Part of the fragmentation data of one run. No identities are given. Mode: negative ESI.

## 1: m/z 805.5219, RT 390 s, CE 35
mz[759.6025]=100;mz[627.5174]=79;mz[516.4508]=25;mz[102.9560]=22;mz[687.5410]=17;mz[534.4611]=16;mz[564.4708]=9;mz[411.2591]=5;mz[741.5999]=4;mz[169.1223]=4

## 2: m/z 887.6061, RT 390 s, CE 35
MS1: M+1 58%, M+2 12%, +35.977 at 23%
mz[112.9849]=100;mz[773.6146]=47;mz[677.4606]=16;mz[456.8569]=15;mz[516.4484]=14;mz[289.8872]=13;mz[289.7192]=12;mz[366.8978]=12;mz[140.8627]=9;mz[103.1125]=9

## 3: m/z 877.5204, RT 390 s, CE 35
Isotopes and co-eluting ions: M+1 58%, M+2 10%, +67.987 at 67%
mz[174.9551]=100;mz[146.9603]=54;mz[699.5574]=38;mz[741.6054]=28;mz[809.6146]=13;mz[831.6535]=12;mz[118.9655]=9;mz[538.3999]=8;mz[845.9858]=8;mz[376.7014]=7

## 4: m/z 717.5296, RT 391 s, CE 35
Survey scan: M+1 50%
mz[99.0088]=100;mz[627.5247]=36;mz[108.9371]=31;mz[236.0041]=30;mz[429.7651]=27;mz[505.4299]=26;mz[224.8262]=25;mz[224.2819]=25;mz[127.0147]=23;mz[112.8843]=23

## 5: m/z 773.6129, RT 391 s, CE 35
mz[713.5571]=100;mz[727.4796]=32;mz[595.3828]=23;mz[463.2859]=17;mz[773.6135]=13;mz[462.2849]=11;mz[168.0419]=11;mz[594.3793]=9;mz[534.4622]=5;mz[577.5787]=4

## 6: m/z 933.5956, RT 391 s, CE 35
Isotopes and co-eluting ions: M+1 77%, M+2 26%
mz[158.9745]=100;mz[100.9330]=76;mz[115.9199]=49;mz[524.4912]=14;mz[265.9825]=13;mz[394.0593]=12;mz[323.2250]=11;mz[483.9689]=11;mz[300.8316]=11;mz[391.1529]=11

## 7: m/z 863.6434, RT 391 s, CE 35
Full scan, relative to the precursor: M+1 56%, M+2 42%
mz[773.6118]=100;mz[534.4609]=54;mz[817.6169]=47;mz[516.4516]=37;mz[225.1120]=22;mz[352.3698]=18;mz[608.3606]=17;mz[822.3449]=16;mz[236.7793]=16;mz[694.6770]=15

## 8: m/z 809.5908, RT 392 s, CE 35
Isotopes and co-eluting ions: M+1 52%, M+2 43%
mz[773.6121]=100;mz[809.5934]=91;mz[516.4505]=43;mz[534.4612]=39;mz[564.4719]=15;mz[130.0865]=7;mz[168.1130]=7;mz[425.2740]=6;mz[281.2469]=6;mz[186.1234]=5

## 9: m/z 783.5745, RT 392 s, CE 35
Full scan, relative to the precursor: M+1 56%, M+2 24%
mz[747.5975]=100;mz[783.5753]=93;mz[508.4463]=46;mz[490.4361]=45;mz[647.3323]=12;mz[538.4580]=12;mz[199.1805]=8;mz[425.2732]=8;mz[312.2654]=7;mz[422.0377]=7

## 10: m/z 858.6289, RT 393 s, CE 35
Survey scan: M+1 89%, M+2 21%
mz[773.6135]=100;mz[516.4514]=42;mz[534.4623]=36;mz[564.4720]=19;mz[130.0867]=8;mz[794.5602]=6;mz[218.8165]=6;mz[229.7465]=6;mz[431.0603]=6;mz[463.2866]=5

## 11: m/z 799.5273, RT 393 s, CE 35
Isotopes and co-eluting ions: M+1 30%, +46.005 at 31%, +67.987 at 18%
mz[96.9594]=100;mz[799.5263]=45;mz[502.9460]=25;mz[622.6612]=24;mz[361.6632]=24;mz[259.8439]=23;mz[293.9548]=23;mz[431.2424]=23;mz[123.1639]=18;mz[116.0195]=16

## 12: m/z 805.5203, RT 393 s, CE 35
mz[627.5181]=100;mz[759.6110]=46;mz[687.5438]=7;mz[102.9561]=6;mz[516.4534]=4;mz[228.9050]=4;mz[281.2464]=4;mz[169.1225]=4;mz[157.9718]=4;mz[125.0961]=4

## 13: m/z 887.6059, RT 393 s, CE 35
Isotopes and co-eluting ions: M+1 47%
mz[112.9849]=100;mz[773.6169]=19;mz[817.7998]=15;mz[564.2269]=12;mz[370.4540]=12;mz[403.1436]=12;mz[248.9143]=11;mz[346.4044]=11;mz[233.9627]=11;mz[312.7650]=10

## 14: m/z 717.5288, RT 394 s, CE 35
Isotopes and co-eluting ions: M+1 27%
mz[173.4018]=100;mz[173.4113]=68;mz[99.0088]=32;mz[241.9411]=11;mz[84.3503]=11;mz[320.5798]=10;mz[387.3442]=10

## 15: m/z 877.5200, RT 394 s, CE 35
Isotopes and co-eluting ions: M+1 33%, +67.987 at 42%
mz[699.5591]=100;mz[831.6518]=85;mz[174.9550]=59;mz[741.6033]=59;mz[281.2453]=39;mz[809.6045]=37;mz[424.8894]=31;mz[314.9655]=31;mz[269.1084]=29;mz[197.0816]=29

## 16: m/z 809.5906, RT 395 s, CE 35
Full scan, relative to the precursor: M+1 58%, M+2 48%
mz[773.6132]=100;mz[809.5962]=89;mz[516.4515]=61;mz[534.4623]=40;mz[564.4725]=18;mz[425.2749]=9;mz[130.0864]=8;mz[168.1134]=7;mz[255.2314]=7;mz[312.2632]=6

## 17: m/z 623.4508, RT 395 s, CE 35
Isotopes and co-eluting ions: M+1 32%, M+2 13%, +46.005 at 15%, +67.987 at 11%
mz[381.3107]=100;mz[131.0819]=15;mz[337.3214]=15;mz[487.1736]=14;mz[588.7303]=13;mz[126.0697]=13;mz[582.5984]=12;mz[253.9115]=11;mz[83.9997]=11

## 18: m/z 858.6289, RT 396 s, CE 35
mz[773.6127]=100;mz[534.4606]=34;mz[564.4730]=31;mz[516.4503]=29;mz[794.5582]=25;mz[281.2463]=16;mz[575.2798]=16;mz[187.1009]=15;mz[148.9050]=11;mz[150.8486]=10

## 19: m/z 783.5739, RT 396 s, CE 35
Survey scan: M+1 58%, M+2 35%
mz[747.5981]=100;mz[783.5765]=65;mz[490.4350]=44;mz[508.4462]=32;mz[647.3381]=17;mz[538.4576]=16;mz[629.3246]=13;mz[645.5859]=12;mz[438.2604]=12;mz[301.6851]=11

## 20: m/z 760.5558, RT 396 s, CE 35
mz[714.5515]=100;mz[714.4108]=24;mz[223.0824]=17;mz[218.2520]=15;mz[93.0234]=8

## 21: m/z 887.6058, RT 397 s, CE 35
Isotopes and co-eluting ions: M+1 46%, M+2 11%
mz[112.9849]=100;mz[523.0353]=34;mz[817.8898]=32;mz[394.3994]=28;mz[124.8977]=25;mz[102.8780]=18

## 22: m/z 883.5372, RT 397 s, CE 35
mz[440.0740]=100;mz[792.6454]=96;mz[788.3740]=89;mz[666.8485]=82;mz[118.1599]=70;mz[146.9475]=65;mz[134.1113]=59;mz[112.9851]=59;mz[98.0890]=48;mz[97.1178]=42

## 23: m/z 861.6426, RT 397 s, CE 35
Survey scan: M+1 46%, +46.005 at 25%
mz[817.6208]=100;mz[542.2271]=38;mz[824.2395]=37;mz[733.7123]=37;mz[456.6982]=33;mz[181.1223]=31;mz[133.9910]=29;mz[216.0666]=28;mz[131.1397]=23;mz[92.1262]=19

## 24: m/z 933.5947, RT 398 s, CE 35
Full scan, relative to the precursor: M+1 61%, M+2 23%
mz[158.9746]=100;mz[100.9329]=52;mz[115.9202]=24;mz[534.7618]=22;mz[281.2477]=22;mz[589.5663]=21;mz[376.0781]=19;mz[344.1586]=17;mz[300.6948]=17;mz[184.1306]=17

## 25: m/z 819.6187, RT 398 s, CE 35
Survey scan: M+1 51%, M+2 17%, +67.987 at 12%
mz[773.6129]=100;mz[516.4509]=33;mz[534.4615]=31;mz[564.4722]=16;mz[819.6194]=10;mz[168.1131]=7;mz[130.0864]=5;mz[186.1237]=5;mz[425.2748]=4;mz[199.1805]=3

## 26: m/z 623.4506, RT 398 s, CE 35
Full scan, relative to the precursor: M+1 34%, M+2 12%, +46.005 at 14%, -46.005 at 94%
mz[381.3104]=100;mz[241.8936]=42;mz[460.4583]=41;mz[509.6860]=37

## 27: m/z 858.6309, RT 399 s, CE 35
mz[773.6147]=100;mz[794.5600]=77;mz[281.2466]=41;mz[763.7064]=40;mz[306.8031]=35;mz[400.9095]=31;mz[193.8380]=29;mz[135.0251]=24;mz[117.0647]=22;mz[109.9122]=21

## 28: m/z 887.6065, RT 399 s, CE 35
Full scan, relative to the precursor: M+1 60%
mz[112.9849]=100;mz[630.9508]=73;mz[471.1757]=66;mz[586.0738]=65;mz[715.2606]=64;mz[365.2361]=61;mz[203.8687]=56;mz[371.7592]=56;mz[308.2182]=55;mz[250.8222]=51

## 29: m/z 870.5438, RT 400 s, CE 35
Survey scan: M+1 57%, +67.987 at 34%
mz[112.9850]=100;mz[186.8562]=68;mz[394.3708]=67;mz[490.7742]=65;mz[417.1343]=64;mz[183.2274]=58

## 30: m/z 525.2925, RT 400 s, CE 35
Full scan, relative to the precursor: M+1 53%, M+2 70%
mz[525.2932]=100;mz[100.9109]=5;mz[514.9444]=5;mz[174.9641]=5

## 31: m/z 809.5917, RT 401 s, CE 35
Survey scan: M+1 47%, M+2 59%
mz[773.6127]=100;mz[809.5965]=97;mz[534.4623]=37;mz[516.4510]=36;mz[255.2312]=23;mz[720.9324]=11;mz[653.1724]=11;mz[553.5176]=10;mz[564.4736]=10;mz[735.3093]=10

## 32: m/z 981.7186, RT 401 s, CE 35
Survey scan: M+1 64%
mz[255.2312]=100;mz[584.2360]=51;mz[956.4280]=44;mz[189.8122]=36;mz[166.8781]=33;mz[109.1499]=31;mz[130.0255]=31;mz[122.0810]=30;mz[114.0644]=26;mz[97.1003]=23

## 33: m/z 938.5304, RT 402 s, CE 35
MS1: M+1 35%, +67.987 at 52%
mz[112.9850]=100;mz[907.2195]=49;mz[310.7917]=41;mz[542.5475]=40;mz[237.0349]=37;mz[212.0402]=34;mz[136.9295]=30;mz[107.0792]=24;mz[102.0965]=23

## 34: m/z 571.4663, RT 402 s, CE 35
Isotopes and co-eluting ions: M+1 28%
mz[392.2346]=100;mz[393.2321]=86;mz[525.3301]=81;mz[217.1387]=45;mz[236.9606]=44;mz[160.0954]=44;mz[245.0486]=42;mz[170.7990]=39;mz[130.8655]=39;mz[200.9670]=38

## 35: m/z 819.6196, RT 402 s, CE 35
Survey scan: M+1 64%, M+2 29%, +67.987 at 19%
mz[773.6135]=100;mz[516.4511]=36;mz[534.4619]=36;mz[819.6260]=26;mz[564.4733]=23;mz[281.2469]=17;mz[130.0864]=8;mz[425.2746]=8;mz[555.3876]=7;mz[155.1069]=7

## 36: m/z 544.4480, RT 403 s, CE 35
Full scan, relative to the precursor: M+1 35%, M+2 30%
mz[498.3061]=100;mz[480.2954]=77;mz[375.2377]=18;mz[544.4467]=14;mz[184.0426]=10;mz[454.7760]=9;mz[463.7830]=7;mz[240.9848]=7;mz[280.0055]=6

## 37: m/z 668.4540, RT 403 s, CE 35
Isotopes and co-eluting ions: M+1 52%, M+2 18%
mz[100.9330]=100;mz[158.9747]=97;mz[115.9200]=47;mz[116.9280]=5;mz[348.0038]=4;mz[189.9742]=4;mz[199.7719]=4;mz[476.8365]=4;mz[290.7124]=4;mz[242.2244]=3

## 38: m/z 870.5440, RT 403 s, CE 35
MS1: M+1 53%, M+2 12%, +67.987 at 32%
mz[112.9850]=100;mz[491.3585]=26;mz[701.2721]=25;mz[287.7723]=25;mz[445.5426]=25;mz[227.2352]=25;mz[626.5887]=24;mz[328.9496]=24;mz[198.8981]=22;mz[181.9810]=22

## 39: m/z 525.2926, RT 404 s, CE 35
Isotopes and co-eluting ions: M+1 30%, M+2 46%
mz[525.2932]=100;mz[173.4077]=42;mz[90.3118]=4;mz[85.2939]=4;mz[140.0735]=4;mz[408.8980]=4;mz[73.8587]=4;mz[146.3521]=3;mz[73.3401]=3

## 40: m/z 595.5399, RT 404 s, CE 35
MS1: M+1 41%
mz[592.6864]=100;mz[498.0499]=97;mz[377.2068]=92;mz[164.1101]=90;mz[486.3803]=90;mz[234.2364]=87;mz[155.0633]=87

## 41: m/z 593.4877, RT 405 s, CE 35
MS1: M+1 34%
mz[84.0085]=100;mz[508.4713]=52;mz[547.4291]=24;mz[346.8123]=23;mz[200.1932]=23;mz[323.3377]=23;mz[395.2695]=21;mz[101.9268]=20;mz[177.9046]=19;mz[412.2562]=19

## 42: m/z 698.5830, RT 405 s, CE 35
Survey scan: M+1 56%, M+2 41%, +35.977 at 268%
mz[698.5824]=100;mz[601.5791]=51;mz[166.8138]=51;mz[639.1741]=50;mz[630.4195]=48;mz[186.1891]=47;mz[498.0105]=46;mz[465.1026]=46;mz[619.5510]=45;mz[368.1094]=45

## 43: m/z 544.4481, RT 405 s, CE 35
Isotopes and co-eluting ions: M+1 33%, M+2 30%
mz[498.3062]=100;mz[480.2955]=70;mz[544.4488]=39;mz[375.2373]=14;mz[337.0603]=8;mz[368.3526]=7;mz[435.3257]=7;mz[224.8703]=6;mz[164.0715]=6;mz[81.0534]=6

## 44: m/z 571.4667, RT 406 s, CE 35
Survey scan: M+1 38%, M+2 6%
mz[525.3309]=100;mz[393.2300]=55;mz[171.9221]=41;mz[467.2270]=38;mz[247.0999]=38;mz[468.9016]=37;mz[376.2980]=36;mz[297.0803]=35;mz[370.3034]=35;mz[550.9722]=34

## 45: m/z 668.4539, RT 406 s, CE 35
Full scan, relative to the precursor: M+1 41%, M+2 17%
mz[158.9748]=100;mz[100.9331]=85;mz[115.9201]=45;mz[99.9251]=2;mz[648.2101]=2;mz[112.9852]=2;mz[658.0884]=2;mz[413.4629]=2

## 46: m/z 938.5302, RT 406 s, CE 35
mz[899.7618]=100;mz[922.7397]=82;mz[231.8083]=75;mz[353.0011]=73;mz[364.3608]=72;mz[167.8334]=68;mz[146.8180]=61

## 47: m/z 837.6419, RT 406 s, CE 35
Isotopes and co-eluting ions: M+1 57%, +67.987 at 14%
mz[281.2477]=100;mz[255.2318]=52;mz[282.2507]=52;mz[261.3145]=47;mz[671.6160]=45;mz[372.7563]=45;mz[343.6895]=44;mz[587.1268]=43;mz[432.9301]=40;mz[199.1331]=39

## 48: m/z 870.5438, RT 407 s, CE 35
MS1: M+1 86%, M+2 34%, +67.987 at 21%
mz[112.9849]=100;mz[396.3930]=50;mz[588.8636]=46;mz[193.8894]=43;mz[150.9431]=32;mz[104.8746]=31;mz[115.9361]=29

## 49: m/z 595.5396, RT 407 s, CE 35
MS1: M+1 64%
mz[182.9598]=100;mz[80.8987]=90;mz[168.0778]=82;mz[293.7006]=81;mz[319.1579]=79;mz[162.1468]=78;mz[215.2186]=75;mz[278.9571]=75

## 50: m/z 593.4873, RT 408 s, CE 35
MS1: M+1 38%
mz[84.0086]=100;mz[508.4734]=39;mz[370.3173]=25;mz[528.5213]=24;mz[127.9390]=22;mz[222.9742]=21;mz[311.1243]=19

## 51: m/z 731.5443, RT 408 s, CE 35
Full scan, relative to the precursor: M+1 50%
mz[685.4390]=100;mz[553.3406]=67;mz[595.3884]=67;mz[463.2903]=46;mz[113.0246]=39;mz[462.2882]=27;mz[731.5510]=19;mz[552.3380]=16;mz[594.3850]=14;mz[158.9757]=10

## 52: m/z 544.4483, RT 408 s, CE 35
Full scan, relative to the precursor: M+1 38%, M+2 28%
mz[498.3065]=100;mz[480.2955]=54;mz[200.7666]=6;mz[544.4492]=6;mz[172.9452]=6;mz[164.8888]=5;mz[355.2656]=5;mz[335.6765]=5;mz[185.7776]=5;mz[199.1817]=5

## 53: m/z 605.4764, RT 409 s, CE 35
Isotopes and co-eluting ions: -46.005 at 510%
mz[281.2474]=100;mz[282.2508]=90;mz[560.4745]=48;mz[278.2195]=36;mz[277.2160]=34;mz[570.5087]=30;mz[100.9330]=17;mz[158.9749]=10;mz[429.4727]=6;mz[81.0206]=6

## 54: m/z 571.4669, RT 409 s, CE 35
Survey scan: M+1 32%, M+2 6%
mz[393.2284]=100;mz[525.3328]=71;mz[167.1214]=57;mz[112.8505]=57;mz[300.2539]=56

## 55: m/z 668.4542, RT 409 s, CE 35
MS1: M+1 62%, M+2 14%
mz[100.9330]=100;mz[158.9747]=97;mz[115.9200]=44;mz[494.1696]=9;mz[131.0449]=9;mz[336.7094]=9;mz[173.9419]=9;mz[98.8651]=9;mz[417.7757]=8;mz[169.9559]=8

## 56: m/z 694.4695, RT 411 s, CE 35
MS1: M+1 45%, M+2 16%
mz[100.9329]=100;mz[158.9746]=96;mz[115.9200]=54;mz[83.0495]=5;mz[630.3229]=4;mz[630.5224]=3;mz[398.1819]=3;mz[385.1377]=3;mz[147.1564]=3;mz[145.1349]=3

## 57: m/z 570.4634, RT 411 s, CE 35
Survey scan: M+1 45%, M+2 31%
mz[526.3359]=100;mz[480.2960]=66;mz[456.5410]=46;mz[530.2501]=42

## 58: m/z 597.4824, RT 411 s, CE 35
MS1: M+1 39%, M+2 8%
mz[552.4976]=100;mz[305.0910]=31;mz[289.0935]=29;mz[204.1727]=27

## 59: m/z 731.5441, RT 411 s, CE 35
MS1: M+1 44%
mz[685.4385]=100;mz[553.3412]=79;mz[463.2901]=66;mz[595.3887]=64;mz[113.0245]=53;mz[462.2870]=30;mz[552.3389]=26;mz[731.5499]=20;mz[158.9756]=13;mz[100.9335]=11

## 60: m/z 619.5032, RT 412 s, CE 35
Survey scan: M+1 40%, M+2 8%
mz[84.0085]=100;mz[534.4885]=52;mz[573.3474]=42;mz[591.3931]=22;mz[483.2962]=19;mz[130.0916]=16;mz[389.4391]=16;mz[400.1134]=16;mz[195.9641]=15;mz[96.1004]=15

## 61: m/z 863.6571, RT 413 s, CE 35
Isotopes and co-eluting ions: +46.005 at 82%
mz[863.6572]=100;mz[281.2467]=35;mz[283.2624]=11;mz[698.2394]=11;mz[819.9571]=10;mz[201.1128]=8;mz[240.1612]=8;mz[140.8159]=7;mz[94.0586]=6;mz[101.0874]=5

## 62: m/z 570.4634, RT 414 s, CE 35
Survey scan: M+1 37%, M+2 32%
mz[392.2347]=100;mz[524.3317]=88;mz[570.4633]=81;mz[391.2330]=53;mz[480.2957]=24;mz[477.3434]=19;mz[179.8259]=17;mz[152.9105]=17;mz[430.2536]=17;mz[193.8871]=17

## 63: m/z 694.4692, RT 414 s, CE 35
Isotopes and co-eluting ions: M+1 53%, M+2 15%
mz[158.9746]=100;mz[100.9329]=88;mz[115.9200]=46;mz[648.5341]=4;mz[648.3344]=4;mz[116.9279]=3;mz[83.0496]=3;mz[99.9251]=3;mz[632.4994]=3;mz[270.8842]=3

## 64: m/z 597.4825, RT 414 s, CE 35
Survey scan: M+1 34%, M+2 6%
mz[310.2735]=100;mz[552.4968]=98;mz[279.1830]=75;mz[99.1087]=70;mz[237.0374]=70;mz[148.8646]=65;mz[78.9805]=65;mz[104.0920]=58;mz[88.9049]=57

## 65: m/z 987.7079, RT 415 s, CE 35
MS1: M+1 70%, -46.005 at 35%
mz[855.1136]=100;mz[941.7834]=96;mz[881.4111]=85;mz[710.2336]=82;mz[468.6620]=82;mz[608.7088]=81;mz[370.4481]=76;mz[518.9276]=75;mz[443.7591]=71;mz[209.1161]=71

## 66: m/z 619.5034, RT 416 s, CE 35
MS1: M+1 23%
mz[573.4695]=100;mz[483.2974]=22;mz[482.2959]=21;mz[84.0084]=21;mz[573.3467]=21;mz[207.1192]=19;mz[404.3806]=19;mz[252.7577]=19;mz[379.3057]=18;mz[128.8965]=18

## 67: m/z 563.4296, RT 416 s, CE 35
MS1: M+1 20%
mz[563.4299]=100;mz[139.0758]=37;mz[517.4633]=31;mz[302.0741]=22;mz[255.9536]=19;mz[169.2182]=19;mz[478.3365]=18;mz[124.9129]=18;mz[488.1036]=18;mz[282.2499]=18

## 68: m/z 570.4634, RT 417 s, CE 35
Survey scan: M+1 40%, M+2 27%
mz[392.2346]=100;mz[524.3316]=68;mz[391.2326]=42;mz[361.2646]=17;mz[480.2913]=15

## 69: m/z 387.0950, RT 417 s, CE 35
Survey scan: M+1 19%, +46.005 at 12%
mz[165.0400]=100;mz[149.0088]=73;mz[306.1064]=36;mz[131.9046]=32;mz[90.0522]=30;mz[276.2455]=29;mz[208.8906]=28;mz[62.0733]=27

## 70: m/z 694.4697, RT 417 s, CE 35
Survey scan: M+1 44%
mz[100.9329]=100;mz[158.9743]=91;mz[115.9198]=42;mz[630.5166]=13;mz[110.0117]=13;mz[139.9632]=13;mz[485.9647]=12;mz[648.3398]=12;mz[125.9400]=12;mz[225.9676]=12

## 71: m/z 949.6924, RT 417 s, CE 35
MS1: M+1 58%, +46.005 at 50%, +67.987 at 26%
mz[949.6857]=100;mz[763.6079]=47;mz[281.2473]=44;mz[255.2310]=39;mz[886.8956]=37;mz[328.9895]=30;mz[674.7319]=29;mz[461.5577]=28;mz[757.3055]=28;mz[872.8780]=27

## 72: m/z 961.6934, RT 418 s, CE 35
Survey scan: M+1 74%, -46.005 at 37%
mz[586.6562]=100;mz[256.2572]=98;mz[127.8725]=74;mz[102.9789]=47

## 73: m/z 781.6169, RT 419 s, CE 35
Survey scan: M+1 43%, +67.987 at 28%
mz[781.6154]=100;mz[169.1223]=21;mz[526.6728]=9;mz[631.3381]=8;mz[560.6226]=8;mz[557.4410]=7;mz[255.2309]=7;mz[454.3946]=7;mz[728.4922]=7;mz[192.1427]=6

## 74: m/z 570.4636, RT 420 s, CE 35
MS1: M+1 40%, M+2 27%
mz[392.2345]=100;mz[524.3318]=92;mz[391.2323]=62;mz[244.8967]=20;mz[84.9225]=19;mz[134.1695]=19;mz[289.9984]=19;mz[126.1021]=17

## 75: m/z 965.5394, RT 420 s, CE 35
mz[561.4858]=100;mz[279.2317]=80;mz[112.9850]=58;mz[615.3227]=34;mz[628.3280]=32;mz[251.9805]=31;mz[833.3943]=30;mz[250.2749]=29;mz[496.1751]=28;mz[246.0901]=27

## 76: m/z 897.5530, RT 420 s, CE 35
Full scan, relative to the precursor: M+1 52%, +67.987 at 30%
mz[112.9849]=100;mz[701.5590]=43;mz[505.3192]=30;mz[546.9853]=29;mz[610.6298]=28;mz[227.8836]=27;mz[202.1269]=27;mz[631.0095]=27;mz[171.8652]=25;mz[318.8091]=25

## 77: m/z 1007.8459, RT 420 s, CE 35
mz[561.4864]=100;mz[279.2314]=86;mz[281.2468]=34;mz[299.2573]=17;mz[488.6714]=8;mz[637.6870]=8;mz[359.4071]=6;mz[871.5620]=6;mz[270.9980]=6;mz[330.1870]=6

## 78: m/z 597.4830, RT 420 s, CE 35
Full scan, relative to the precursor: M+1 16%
mz[552.4969]=100;mz[310.2739]=61;mz[507.9478]=47;mz[535.2542]=44;mz[166.1809]=44;mz[506.7069]=43;mz[234.9698]=41;mz[234.9849]=39

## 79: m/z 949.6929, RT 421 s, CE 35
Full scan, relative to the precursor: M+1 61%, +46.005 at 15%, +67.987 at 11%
mz[949.6821]=100;mz[255.2317]=70;mz[763.6042]=53;mz[281.2473]=49;mz[819.6343]=46;mz[129.0551]=42;mz[499.3629]=36;mz[692.5978]=28;mz[181.1230]=26;mz[125.0965]=23

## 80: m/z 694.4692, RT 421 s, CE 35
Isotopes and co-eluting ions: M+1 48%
mz[158.9745]=100;mz[100.9329]=74;mz[115.9199]=37;mz[540.1746]=15;mz[320.7875]=14;mz[402.6747]=13;mz[109.1336]=12;mz[186.0578]=12;mz[361.8456]=12;mz[494.5300]=12

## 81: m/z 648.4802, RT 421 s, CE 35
mz[112.9850]=100;mz[480.2949]=90;mz[612.3912]=84;mz[602.4872]=74;mz[241.2166]=42;mz[458.0862]=39;mz[88.1001]=38;mz[155.1536]=34;mz[472.9957]=33;mz[228.9085]=32

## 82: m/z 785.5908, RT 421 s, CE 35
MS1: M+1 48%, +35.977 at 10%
mz[523.3625]=100;mz[279.2314]=90;mz[125.0965]=59;mz[785.5898]=56;mz[484.3757]=28;mz[388.9873]=27;mz[187.0962]=25;mz[758.7985]=23;mz[505.3433]=23;mz[239.9832]=23

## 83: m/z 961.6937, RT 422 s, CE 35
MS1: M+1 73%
mz[371.3249]=100;mz[629.4706]=99;mz[290.3200]=98;mz[537.8972]=89;mz[596.3934]=83;mz[241.1091]=70;mz[113.0347]=57;mz[117.0531]=53;mz[97.0929]=41

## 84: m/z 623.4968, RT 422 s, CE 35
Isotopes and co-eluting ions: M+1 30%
mz[281.2469]=100;mz[185.1177]=56;mz[295.0742]=46;mz[408.7914]=45;mz[99.0567]=40;mz[146.9497]=39;mz[153.8592]=38

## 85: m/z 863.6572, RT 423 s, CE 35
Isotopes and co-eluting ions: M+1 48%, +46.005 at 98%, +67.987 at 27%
mz[863.6572]=100;mz[281.2469]=58;mz[743.9052]=11;mz[604.2062]=10;mz[541.2206]=10;mz[826.5007]=10;mz[602.0761]=10;mz[384.1910]=10;mz[255.2324]=9;mz[164.8980]=8

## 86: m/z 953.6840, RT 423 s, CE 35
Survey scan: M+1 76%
mz[909.6464]=100;mz[360.0230]=61;mz[454.8705]=57;mz[163.0730]=54;mz[255.2324]=52;mz[281.8464]=50;mz[266.3196]=48;mz[158.9762]=48;mz[225.0822]=47;mz[308.1568]=47

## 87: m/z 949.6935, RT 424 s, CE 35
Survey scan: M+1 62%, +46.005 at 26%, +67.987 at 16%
mz[819.6324]=100;mz[949.6818]=93;mz[281.2471]=66;mz[763.6057]=55;mz[125.0965]=42;mz[255.2314]=34;mz[408.8876]=28;mz[182.2133]=26;mz[277.1168]=26;mz[129.0545]=25

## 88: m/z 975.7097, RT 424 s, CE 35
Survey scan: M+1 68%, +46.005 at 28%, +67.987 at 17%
mz[281.2470]=100;mz[975.7022]=70;mz[845.6434]=41;mz[789.6284]=34;mz[396.6771]=34;mz[323.0131]=30;mz[274.2277]=30;mz[600.6140]=30;mz[125.0967]=25;mz[158.0157]=24

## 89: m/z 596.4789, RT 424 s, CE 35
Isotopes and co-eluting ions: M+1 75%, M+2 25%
mz[512.2902]=100;mz[164.1774]=96;mz[116.0972]=89;mz[156.9949]=83;mz[152.0504]=82;mz[154.8664]=78;mz[154.8114]=77

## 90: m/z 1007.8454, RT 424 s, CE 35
mz[279.2314]=100;mz[561.4860]=55;mz[281.2467]=32;mz[299.2560]=23;mz[229.2502]=11;mz[608.3039]=11;mz[652.3970]=11;mz[194.8038]=10;mz[204.0038]=10;mz[211.1293]=10

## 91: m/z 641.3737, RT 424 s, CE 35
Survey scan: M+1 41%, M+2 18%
mz[597.3693]=100;mz[465.2717]=69;mz[507.3199]=58;mz[464.2725]=27;mz[93.0552]=26;mz[602.0796]=21;mz[440.8034]=20;mz[454.0446]=19;mz[261.8371]=19;mz[271.7427]=19

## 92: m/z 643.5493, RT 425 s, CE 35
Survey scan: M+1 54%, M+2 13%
mz[597.3690]=100;mz[465.2714]=50;mz[507.3181]=36;mz[627.6500]=23;mz[464.2724]=23;mz[336.7029]=23;mz[463.5405]=20;mz[620.6317]=20;mz[418.7400]=19;mz[100.9272]=18

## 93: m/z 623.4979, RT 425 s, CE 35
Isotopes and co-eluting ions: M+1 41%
mz[249.1260]=100;mz[405.7754]=97;mz[358.8157]=96;mz[427.0177]=92;mz[346.1487]=87

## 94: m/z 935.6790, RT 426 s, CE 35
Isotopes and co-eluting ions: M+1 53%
mz[445.2442]=100;mz[290.8625]=96;mz[353.4286]=91;mz[627.6621]=90;mz[757.2638]=90;mz[173.1177]=87;mz[461.9892]=83;mz[130.9953]=72;mz[135.1024]=62;mz[106.9950]=57

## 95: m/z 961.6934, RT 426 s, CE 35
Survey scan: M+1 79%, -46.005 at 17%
mz[405.2641]=100;mz[354.2986]=97;mz[191.1470]=87;mz[163.9877]=77;mz[128.9183]=69;mz[136.0584]=67;mz[120.0015]=67;mz[126.9600]=61;mz[104.8491]=59;mz[113.1056]=52

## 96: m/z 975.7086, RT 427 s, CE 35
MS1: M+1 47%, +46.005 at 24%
mz[975.6953]=100;mz[281.2472]=50;mz[845.6467]=49;mz[789.6230]=31;mz[525.3788]=27;mz[581.4026]=14;mz[932.2731]=11;mz[255.2324]=11;mz[181.1216]=11;mz[408.0482]=11

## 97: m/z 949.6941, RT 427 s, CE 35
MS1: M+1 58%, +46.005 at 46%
mz[819.6312]=100;mz[949.6811]=76;mz[763.6068]=53;mz[255.2318]=48;mz[281.2469]=37;mz[555.3878]=24;mz[309.8764]=16;mz[509.8947]=15;mz[181.1217]=15;mz[225.1124]=14

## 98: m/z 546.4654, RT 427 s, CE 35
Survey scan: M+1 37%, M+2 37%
mz[500.3076]=100;mz[482.2973]=81;mz[345.7452]=23;mz[287.2931]=23;mz[334.2411]=23;mz[357.0516]=22;mz[369.4012]=21;mz[377.2310]=21;mz[78.0544]=20

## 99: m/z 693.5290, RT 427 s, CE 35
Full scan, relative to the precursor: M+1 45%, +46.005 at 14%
mz[99.0080]=100;mz[647.5310]=51;mz[629.5195]=41;mz[647.3369]=6;mz[629.3216]=5;mz[247.0327]=4;mz[308.9859]=4;mz[206.7590]=3;mz[297.1487]=3;mz[144.9459]=3

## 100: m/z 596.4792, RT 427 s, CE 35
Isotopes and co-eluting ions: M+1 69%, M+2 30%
mz[402.8365]=100;mz[262.1075]=95;mz[146.1909]=90;mz[116.0540]=90;mz[415.7790]=88;mz[84.9556]=86;mz[181.0793]=84;mz[196.8585]=79;mz[146.9784]=75

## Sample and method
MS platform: Obitrap ID-X Tribrid
Study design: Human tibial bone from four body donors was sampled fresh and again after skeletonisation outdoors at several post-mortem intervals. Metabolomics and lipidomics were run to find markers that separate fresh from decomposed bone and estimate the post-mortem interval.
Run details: method: HILIC, negative ESI, metabolomics; run type: pooled QC; material: Bone
Data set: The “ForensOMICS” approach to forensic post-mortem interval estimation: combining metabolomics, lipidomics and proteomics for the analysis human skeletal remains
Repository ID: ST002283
